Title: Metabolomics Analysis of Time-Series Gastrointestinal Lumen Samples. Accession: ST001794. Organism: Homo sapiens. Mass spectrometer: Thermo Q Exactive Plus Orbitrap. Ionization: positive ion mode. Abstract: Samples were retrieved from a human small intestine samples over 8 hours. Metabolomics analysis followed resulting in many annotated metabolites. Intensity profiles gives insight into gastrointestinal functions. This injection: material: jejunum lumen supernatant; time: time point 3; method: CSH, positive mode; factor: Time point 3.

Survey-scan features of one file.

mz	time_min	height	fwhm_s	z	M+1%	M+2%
141.139	1.88	1.1e5	8	-	-	-
165.092	1.88	1.0e5	5	-	-	-
356.911	1.89	2.1e5	21	-	-	-
121.065	1.89	1.6e5	5	-	-	-
167.013	1.89	1.1e5	10	-	-	-
135.102	1.89	6.0e5	3	-	-	-
142.004	1.89	3.0e5	27	-	-	-
188.055	1.89	1.7e5	30	-	-	-
198.177	1.91	2.5e5	21	-	-	-
135.081	1.91	1.5e5	4	-	-	-
196.162	1.91	1.5e5	12	-	-	-
600.470	1.91	1.3e5	3	-	-	-
214.116	1.91	1.1e5	7	-	-	-
326.379	1.92	5.7e5	3	1	24	-
556.443	1.92	1.6e5	3	-	-	-
512.416	1.93	1.9e5	2	-	-	-
214.958	1.93	1.2e5	4	-	-	-
468.391	1.94	2.7e5	3	1	21	-
346.882	1.94	1.4e5	10	-	-	-
196.120	1.94	1.0e5	10	-	-	-
424.365	1.94	2.8e5	3	1	25	-
286.311	1.94	1.7e5	4	-	-	-
380.338	1.95	2.5e5	3	-	-	-
486.344	1.95	1.4e5	4	-	-	-
152.948	1.95	1.0e5	9	-	-	-
536.373	1.96	6.1e5	5	1	31	5
275.259	1.96	1.6e5	3	-	-	-
319.286	1.96	1.2e5	2	-	-	-
530.349	1.96	1.1e5	2	-	-	-
226.952	1.97	3.5e5	22	-	-	-
220.935	1.97	3.3e5	22	-	-	-
278.894	1.97	2.3e5	20	-	-	-
336.312	1.97	2.0e5	3	-	-	-
468.407	1.97	1.7e5	4	1	23	-
512.433	1.97	1.6e5	4	-	-	-
216.924	1.97	1.6e5	14	-	-	-
196.160	1.97	1.6e5	20	-	-	-
518.397	1.97	1.5e5	5	-	-	-
442.318	1.97	2.0e5	4	-	-	-
424.898	1.97	1.1e5	6	-	-	-
252.047	1.97	9.9e4	8	-	-	-
288.923	1.98	4.9e5	22	-	-	-
135.102	1.99	5.5e5	2	-	-	-
214.075	1.99	3.7e5	46	-	-	-
214.037	1.99	2.3e5	6	-	-	-
414.349	1.99	1.4e5	4	-	-	-
214.147	2.00	5.0e5	10	1	12	-
194.118	2.00	4.4e5	92	-	-	-
455.338	2.00	1.3e5	4	-	-	-
455.394	2.00	1.3e5	4	-	-	-
462.381	2.00	1.3e5	3	-	-	-
302.142	2.00	1.1e5	2	-	-	-
196.181	2.01	1.6e5	27	-	-	-
198.197	2.01	1.3e5	15	-	-	-
398.291	2.02	1.6e5	4	-	-	-
135.102	2.03	5.6e5	2	-	-	-
614.343	2.04	2.3e5	4	1	29	-
131.091	2.04	2.0e5	4	-	-	-
131.094	2.04	1.4e5	3	-	-	-
135.102	2.05	6.1e5	5	-	-	-
213.228	2.05	1.5e5	3	-	-	-
214.063	2.05	1.4e5	4	-	-	-
214.958	2.05	1.3e5	3	-	-	-
214.033	2.07	5.4e5	27	-	-	-
214.144	2.07	2.8e5	4	-	-	-
214.113	2.07	1.5e5	4	-	-	-
222.113	2.07	1.0e5	9	-	-	-
158.030	2.08	1.9e5	3	-	-	-
360.364	2.09	1.1e5	5	-	-	-
198.195	2.10	1.2e5	16	-	-	-
504.308	2.10	1.1e5	2	-	-	-
424.898	2.10	9.9e4	7	-	-	-
482.326	2.11	6.3e5	4	1	21	-
214.068	2.11	1.2e5	3	-	-	-
214.030	2.12	3.5e5	5	1	19	-
214.958	2.13	1.3e5	2	-	-	-
456.334	2.13	1.3e5	4	-	-	-
139.123	2.14	4.5e5	6	-	-	-
178.123	2.14	1.4e5	23	-	-	-
196.179	2.14	1.3e5	24	-	-	-
413.268	2.14	1.1e5	9	-	-	-
196.162	2.15	1.3e5	7	-	-	-
252.047	2.15	1.3e5	6	-	-	-
164.931	2.16	1.1e5	21	-	-	-
180.160	2.17	1.3e5	22	-	-	-
198.177	2.18	2.5e5	7	-	-	-
460.271	2.18	1.4e5	10	-	-	-
196.160	2.18	1.4e5	7	-	-	-
545.143	2.18	1.2e5	2	-	-	-
403.354	2.18	3.0e5	2	-	-	-
236.168	2.18	2.5e5	3	-	-	-
409.168	2.18	2.4e5	3	1	14	-
492.354	2.18	2.0e5	2	-	-	-
347.197	2.18	2.0e5	2	-	-	-
415.185	2.18	1.7e5	3	-	-	-
477.155	2.18	1.5e5	3	-	-	-
300.291	2.18	1.4e5	2	-	-	-
469.279	2.18	1.3e5	2	-	-	-
412.307	2.18	1.3e5	2	-	-	-
343.333	2.18	1.2e5	7	-	-	-
283.275	2.18	1.1e5	12	-	-	-
407.270	2.19	4.3e5	2	-	-	-
550.389	2.19	3.8e5	3	1	34	-
436.344	2.19	2.5e5	26	1	32	-
341.180	2.19	2.3e5	2	-	-	-
320.259	2.19	1.9e5	3	-	-	-
379.239	2.19	1.8e5	2	-	-	-
574.434	2.19	1.4e5	4	-	-	-
464.324	2.19	1.3e5	2	-	-	-
214.116	2.19	1.1e5	11	-	-	-
518.325	2.20	1.2e5	5	-	-	-
604.313	2.21	3.7e5	6	1	30	-
543.347	2.21	3.3e5	4	2	64	-
195.124	2.21	3.3e5	91	-	-	-
142.004	2.21	2.9e5	6	-	-	-
136.589	2.21	1.5e5	4	-	-	-
131.592	2.21	1.3e5	3	-	-	-
524.154	2.22	7.7e5	5	1	27	-
131.341	2.22	7.5e5	3	-	-	-
131.345	2.22	5.2e5	3	-	-	-
524.580	2.22	4.5e5	3	-	-	-
1070.224	2.22	4.3e5	3	-	-	-
530.407	2.22	4.1e5	5	-	-	-
1593.085	2.22	2.8e5	2	1	93	-
546.856	2.22	2.8e5	3	-	-	-
136.586	2.22	2.3e5	4	-	-	-
627.472	2.22	2.0e5	2	-	-	-
842.534	2.22	1.9e5	2	-	-	-
572.327	2.22	1.7e5	3	-	-	-
197.168	2.22	1.0e5	55	-	-	-
524.602	2.23	4.9e5	5	-	-	-
608.325	2.23	3.5e5	5	1	48	-
568.410	2.23	3.1e5	3	-	-	-
1137.709	2.23	2.4e5	3	-	-	-
184.074	2.23	2.2e5	3	-	-	-
554.338	2.23	1.9e5	3	-	-	-
426.359	2.24	6.4e5	5	-	-	-
582.427	2.24	2.4e5	5	-	-	-
521.074	2.24	2.2e5	3	-	-	-
549.364	2.24	1.7e5	4	-	-	-
507.365	2.24	1.5e5	3	-	-	-
425.327	2.24	1.5e5	3	-	-	-
470.386	2.24	4.6e5	5	-	-	-
682.331	2.24	2.4e5	5	-	-	-
606.311	2.24	1.4e5	5	-	-	-
214.145	2.25	4.3e5	4	-	-	-
403.283	2.25	1.1e5	5	-	-	-
744.301	2.25	1.1e5	4	-	-	-
354.301	2.26	2.2e5	10	-	-	-
427.363	2.26	1.6e5	6	-	-	-
382.333	2.26	1.5e5	5	-	-	-
526.290	2.28	4.4e5	4	1	19	-
504.308	2.29	6.0e5	4	1	30	-
594.278	2.29	1.3e5	3	-	-	-
658.513	2.29	1.0e5	3	-	-	-
614.486	2.30	1.7e5	2	-	-	-
570.460	2.31	1.6e5	4	-	-	-
198.196	2.31	1.2e5	7	-	-	-
135.102	2.33	7.2e5	5	-	-	-
214.147	2.33	4.9e5	11	1	13	-
360.364	2.33	3.9e5	3	1	39	-
178.123	2.33	1.3e5	42	-	-	-
142.004	2.34	2.9e5	18	-	-	-
492.355	2.34	1.4e5	4	-	-	-
464.323	2.34	1.2e5	4	-	-	-
214.036	2.35	2.7e5	5	1	12	-
526.433	2.35	1.6e5	4	-	-	-
403.354	2.35	2.4e5	3	1	29	-
482.407	2.35	2.3e5	3	-	-	-
453.156	2.35	1.4e5	2	-	-	-
385.168	2.35	1.2e5	4	-	-	-
521.144	2.35	1.0e5	2	-	-	-
404.339	2.36	3.8e5	3	1	29	-
198.177	2.36	2.5e5	14	-	-	-
438.380	2.36	2.4e5	3	1	32	-
359.280	2.36	2.2e5	3	-	-	-
376.307	2.36	2.1e5	3	-	-	-
381.263	2.36	1.8e5	2	-	-	-
158.965	2.37	1.2e5	8	-	-	-
146.981	2.37	1.2e5	44	-	-	-
394.354	2.38	1.6e5	3	-	-	-
214.110	2.39	2.2e5	10	-	-	-
214.031	2.40	5.4e5	9	-	-	-
256.264	2.40	1.5e5	3	-	-	-
437.347	2.41	1.1e5	5	-	-	-
135.102	2.41	6.2e5	5	-	-	-
420.334	2.41	1.5e5	3	-	-	-
214.068	2.42	1.7e5	9	-	-	-
428.375	2.44	3.9e5	4	1	24	-
166.098	2.44	1.0e5	12	-	-	-
626.429	2.45	4.0e5	3	1	43	-
196.156	2.45	1.1e5	26	-	-	-
214.117	2.45	1.0e5	10	-	-	-
324.894	2.45	1.0e5	3	-	-	-
216.924	2.46	1.7e5	16	-	-	-
413.268	2.46	1.4e5	18	-	-	-
346.882	2.47	1.4e5	12	-	-	-
270.280	2.48	1.2e5	3	-	-	-
504.391	2.48	1.2e5	3	-	-	-
214.150	2.48	4.5e5	5	-	-	-
